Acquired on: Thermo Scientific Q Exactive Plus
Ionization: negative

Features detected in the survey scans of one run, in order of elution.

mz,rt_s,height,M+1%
398.132,888,9.9e4,-
279.233,888,4.6e5,18
379.158,888,3.7e5,24
377.273,888,2.5e5,23
134.895,888,1.8e5,-
628.552,888,1.8e5,41
559.473,888,1.4e5,43
285.244,888,1.3e5,19
493.336,888,1.3e5,-
248.961,888,9.8e4,-
134.865,888,8.8e4,-
473.312,889,1.7e5,25
113.926,889,1.4e5,-
512.323,891,1.3e5,27
391.262,891,1.1e5,22
475.343,892,2.8e5,34
365.246,892,1.0e5,-
397.226,893,2.0e5,21
383.353,893,1.3e5,23
503.214,893,1.4e5,36
479.359,893,1.3e5,24
606.241,894,6.8e5,42
84.991,895,6.0e5,-
258.995,895,9.4e4,-
299.259,895,1.4e5,22
325.184,897,8.8e5,19
375.185,897,2.5e5,25
298.006,897,1.9e5,-
173.978,897,1.3e5,-
421.190,897,1.1e5,25
219.984,897,9.6e4,-
106.041,902,1.0e5,-
124.002,903,7.7e5,-
84.991,903,5.6e5,-
101.981,903,4.6e5,-
191.007,903,4.0e5,-
441.253,903,1.3e5,21
549.364,903,9.8e4,34
588.375,903,8.9e4,31
168.987,903,1.4e5,-
152.978,903,1.3e5,-
343.228,905,1.5e5,22
106.041,905,4.3e5,-
89.024,906,1.5e5,-
485.279,907,1.0e5,24
106.041,908,7.8e5,6
106.041,909,5.9e5,-
299.259,910,1.6e5,17
481.157,911,1.7e5,36
372.312,912,1.2e5,25
144.923,912,8.2e5,-
146.966,913,1.7e5,-
362.283,913,1.0e5,-
389.302,913,8.9e4,-
355.322,914,2.8e5,26
355.158,914,2.1e5,21
394.332,914,2.0e5,28
475.327,914,1.2e5,29
231.932,914,5.3e5,-
116.921,914,3.3e5,7
101.934,914,2.2e5,6
529.305,914,1.3e5,27
187.942,914,1.1e5,-
453.395,915,3.3e5,31
293.179,915,2.2e5,15
265.148,915,1.8e5,14
339.200,915,1.8e5,21
573.331,915,1.4e5,30
255.233,915,1.3e5,16
128.035,915,1.0e5,-
311.169,915,9.7e4,18
481.157,915,2.8e5,35
559.473,915,1.3e5,40
616.515,915,9.1e4,38
132.868,916,9.4e4,-
124.002,918,4.5e5,3
191.008,918,2.4e5,6
101.981,919,3.0e5,-
146.966,919,2.5e5,-
183.934,919,3.0e5,3
84.991,919,3.0e5,-
453.395,921,1.8e5,-
381.174,921,1.5e5,27
467.278,921,1.4e5,24
265.148,921,1.3e5,16
293.179,921,1.3e5,14
339.200,921,1.1e5,23
281.249,921,4.2e5,17
653.301,921,1.6e5,39
527.335,921,1.1e5,31
327.254,921,9.8e4,21
90.010,923,1.2e5,-
107.036,923,1.0e5,-
145.052,923,1.0e5,-
131.036,923,1.0e5,-
101.981,924,2.0e5,-
146.966,924,1.3e5,-
84.991,924,2.4e5,-
100.934,926,8.5e5,-
101.981,927,1.6e5,-
145.052,928,1.7e5,9
131.036,928,1.5e5,7
83.025,928,1.0e5,-
116.025,928,9.1e4,9
90.010,929,1.9e5,-
337.205,929,1.5e5,17
90.010,933,1.5e5,-
145.052,934,1.5e5,9
131.036,934,1.3e5,6
83.025,934,1.0e5,-
107.036,934,1.0e5,-
84.991,935,1.4e5,-
457.226,937,2.0e5,30
144.923,938,4.8e5,-
345.243,938,2.4e5,22
124.002,943,4.7e5,-
84.991,943,1.6e5,-
101.981,943,9.1e4,-
106.041,943,9.5e5,5
144.923,944,3.6e5,-
191.007,944,2.1e5,7
106.041,946,7.9e5,-
637.516,946,1.9e5,43
615.495,946,1.0e5,34
90.010,946,9.5e4,-
124.001,948,5.0e5,-
106.041,950,6.0e5,-
84.991,950,1.5e5,-
144.923,951,3.9e5,-
511.310,952,1.3e5,31
90.010,954,1.4e5,-
131.036,954,9.6e4,-
90.010,959,3.8e5,-
145.052,959,3.2e5,7
116.025,959,1.9e5,-
130.041,959,1.8e5,-
107.036,959,1.7e5,-
83.025,959,1.5e5,-
92.025,959,1.1e5,-
157.052,959,1.1e5,-
120.057,959,1.0e5,-
141.021,959,9.4e4,-
327.290,960,1.3e5,20
124.001,962,4.0e5,-
84.991,963,1.5e5,-
99.926,964,1.2e5,-
90.010,964,8.7e4,-
144.923,964,9.7e5,1
573.452,964,1.7e5,46
231.932,964,1.6e5,-
465.304,965,7.9e5,29
525.326,965,2.9e5,32
339.200,965,1.6e5,25
383.189,965,1.5e5,26
265.148,965,1.4e5,14
593.479,965,1.3e5,33
101.934,965,1.3e5,6
99.926,965,1.2e5,-
559.473,965,8.9e4,37
116.921,965,2.1e5,7
145.924,965,1.2e5,9
113.926,965,9.2e4,-
106.041,966,6.8e5,-
183.934,967,2.1e5,2
676.406,967,1.0e5,37
169.025,968,5.4e5,-
124.001,969,2.9e5,-
90.010,970,2.4e5,-
131.036,970,1.8e5,-
145.052,970,1.3e5,-
116.025,970,1.2e5,-
107.036,970,1.0e5,-
130.041,970,9.6e4,-
124.001,971,3.7e5,-
196.036,971,1.9e5,-
84.991,971,1.4e5,-
106.041,972,5.1e5,-
84.991,974,1.5e5,-
124.001,974,4.1e5,-
106.041,975,6.3e5,-
144.923,975,3.6e5,-
100.934,975,4.5e5,-
144.923,977,3.6e5,-
619.421,977,1.1e5,38
145.052,979,1.0e5,9
131.036,979,1.0e5,6
90.010,979,9.2e4,-
583.256,979,1.4e5,42
84.991,981,1.3e5,-
106.041,982,4.9e5,-
485.282,982,2.6e5,31
144.923,985,3.8e5,-
90.010,986,1.3e5,-
145.052,987,9.4e4,8
131.036,987,9.6e4,-
815.587,988,1.2e5,44
776.575,988,9.3e4,41
144.923,990,3.8e5,-
84.991,990,1.5e5,-
144.923,991,4.3e5,-
90.010,991,1.1e5,-
84.991,992,1.9e5,-
144.923,993,4.7e5,-
443.247,996,2.2e5,29
489.253,996,1.2e5,39
528.264,997,1.2e5,43
90.010,997,9.8e4,-
144.923,1000,4.3e5,-
84.991,1000,2.2e5,-
106.041,1002,9.6e5,6
131.036,1002,1.1e5,-
90.010,1002,8.7e4,-
116.921,1003,1.1e5,-
144.923,1005,4.8e5,-
607.421,1005,2.0e5,38
646.432,1005,1.1e5,46
106.041,1006,7.2e5,12
84.991,1007,2.1e5,-
196.036,1008,2.1e5,-
145.052,1008,9.6e4,10
90.010,1009,1.0e5,-
83.025,1009,8.8e4,-
116.921,1009,1.1e5,-
169.025,1010,4.4e5,-
90.010,1010,9.7e4,-
124.001,1011,6.1e5,-
144.923,1012,5.2e5,-
619.421,1012,1.0e5,37
116.921,1013,1.1e5,-
116.921,1015,1.1e5,-
106.041,1016,7.2e5,-
90.010,1016,1.3e5,-
131.036,1016,9.0e4,-
116.025,1016,8.9e4,-
144.923,1019,5.4e5,-
116.921,1019,1.2e5,-
99.926,1019,9.1e4,-
106.041,1019,8.0e5,5
191.007,1021,5.3e5,-
90.010,1022,9.2e4,-
84.991,1022,4.6e5,-
99.926,1024,9.3e4,-
106.041,1025,7.5e5,-
116.921,1025,1.2e5,-
90.010,1025,9.0e4,-
84.991,1027,4.8e5,-
365.993,1028,9.5e4,11
145.983,1028,9.1e4,-
106.041,1029,9.4e5,-
298.006,1029,2.7e5,11
151.996,1029,1.3e5,-
405.004,1029,1.1e5,-
326.982,1029,9.4e4,-
152.978,1029,1.3e5,-
173.978,1029,1.2e5,-
90.010,1031,1.2e5,-
99.926,1031,1.1e5,-
131.036,1031,1.1e5,-
144.923,1032,6.7e5,-
219.984,1032,9.6e4,-
258.995,1032,9.5e4,-
106.041,1033,7.3e5,-
131.036,1035,1.4e5,-
145.052,1035,1.2e5,-
144.923,1035,7.6e5,-
84.991,1036,2.1e5,-
196.036,1036,2.0e5,8
116.921,1036,1.8e5,-
99.926,1036,1.5e5,-
101.934,1036,1.0e5,-
106.041,1037,3.8e5,-
660.448,1037,2.4e5,42
621.437,1038,5.6e5,41
84.991,1038,1.4e5,-
84.009,1039,9.7e5,-
84.991,1041,5.0e5,-
152.978,1041,1.4e5,-
144.923,1043,5.8e5,-
90.010,1043,2.2e5,-
131.036,1043,1.5e5,-
145.052,1043,1.1e5,-
116.025,1043,1.0e5,-
152.978,1043,1.5e5,-
691.563,1043,1.5e5,46
84.991,1043,6.6e5,-
151.996,1043,1.8e5,-
106.041,1045,7.3e5,-
90.010,1045,1.1e5,-
144.923,1046,6.0e5,-
84.009,1047,5.3e5,-
80.012,1047,1.9e5,-
100.986,1047,1.1e5,-
106.041,1048,2.5e5,-
151.996,1048,1.9e5,-
772.580,1049,9.5e4,43
557.457,1049,1.7e5,40
152.978,1050,1.7e5,-
84.991,1051,7.9e5,-
90.010,1051,1.6e5,-
80.012,1051,1.4e5,3
131.036,1051,1.2e5,-
145.052,1051,1.2e5,-
653.547,1052,1.7e5,43
811.592,1052,1.3e5,51
84.991,1053,7.7e5,-
80.012,1053,1.2e5,-
90.010,1055,2.9e5,-
131.036,1055,2.2e5,-
145.052,1055,1.9e5,-
116.025,1055,1.4e5,-
130.041,1055,1.2e5,-
83.025,1055,9.7e4,-
144.923,1060,8.8e5,-
99.926,1060,1.6e5,-
151.996,1060,2.9e5,-
90.010,1061,1.3e5,-
84.991,1064,6.7e5,-
145.052,1065,1.2e5,-
169.025,1066,2.8e5,-
151.996,1066,2.8e5,-
99.926,1066,1.5e5,-
144.923,1066,8.6e5,-
101.934,1068,1.2e5,-
106.041,1068,5.1e5,-
151.996,1069,2.7e5,-
653.511,1070,9.1e4,39
106.041,1073,8.0e5,7
116.921,1073,2.0e5,-
151.996,1074,2.9e5,-
90.010,1074,8.7e4,-
196.036,1076,2.0e5,-
116.928,1076,1.8e5,-
298.006,1078,4.3e5,9
142.968,1078,1.9e5,-
145.984,1078,1.4e5,-
365.993,1079,2.4e5,12
405.004,1079,2.3e5,11
212.989,1079,1.6e5,-
472.991,1079,1.0e5,14
191.989,1079,8.9e4,-
151.996,1080,5.4e5,4
326.982,1080,4.2e5,8
173.978,1080,3.6e5,-
394.969,1080,2.9e5,-
258.995,1080,2.5e5,8
220.966,1080,2.0e5,-
462.957,1080,1.8e5,10
433.980,1080,1.7e5,-
241.966,1080,1.4e5,-
80.012,1080,1.1e5,-
501.968,1080,1.1e5,16
530.944,1080,1.0e5,-
152.978,1080,4.4e5,2
139.944,1080,4.0e5,-
219.984,1080,3.7e5,5
251.922,1080,1.7e5,-
96.960,1080,1.3e5,-
212.937,1080,1.2e5,-
275.985,1080,8.9e4,-
141.924,1081,8.7e5,-
229.901,1081,7.5e5,-
168.987,1081,6.9e5,-
102.932,1081,6.1e5,-
142.929,1081,5.8e5,-
93.009,1081,5.3e5,-
113.926,1081,5.0e5,-
135.971,1081,4.0e5,-
212.911,1081,3.9e5,-
98.949,1081,3.6e5,-
117.919,1081,2.8e5,-
110.976,1081,2.6e5,-
280.898,1081,2.4e5,-
132.923,1081,2.4e5,-
118.005,1081,2.3e5,-
304.961,1081,2.3e5,-
248.973,1081,2.2e5,-
121.004,1081,2.0e5,-
125.929,1081,2.0e5,-
184.934,1081,1.7e5,-
109.934,1081,1.7e5,-
124.997,1081,1.5e5,-
440.936,1081,1.5e5,-
225.013,1081,1.5e5,-
199.007,1081,1.5e5,-
236.974,1081,1.2e5,-
119.947,1082,9.5e5,-
293.179,1082,8.6e5,15
311.169,1082,7.7e5,20
479.284,1082,7.2e5,30
135.895,1082,6.0e5,-
588.466,1082,4.5e5,39
309.174,1082,2.7e5,-
132.900,1082,2.4e5,-
96.960,1082,2.4e5,-
497.294,1082,2.2e5,30
137.892,1082,1.7e5,-
536.305,1082,1.6e5,-
256.997,1082,1.6e5,-
337.205,1082,1.5e5,-
479.320,1082,1.5e5,-
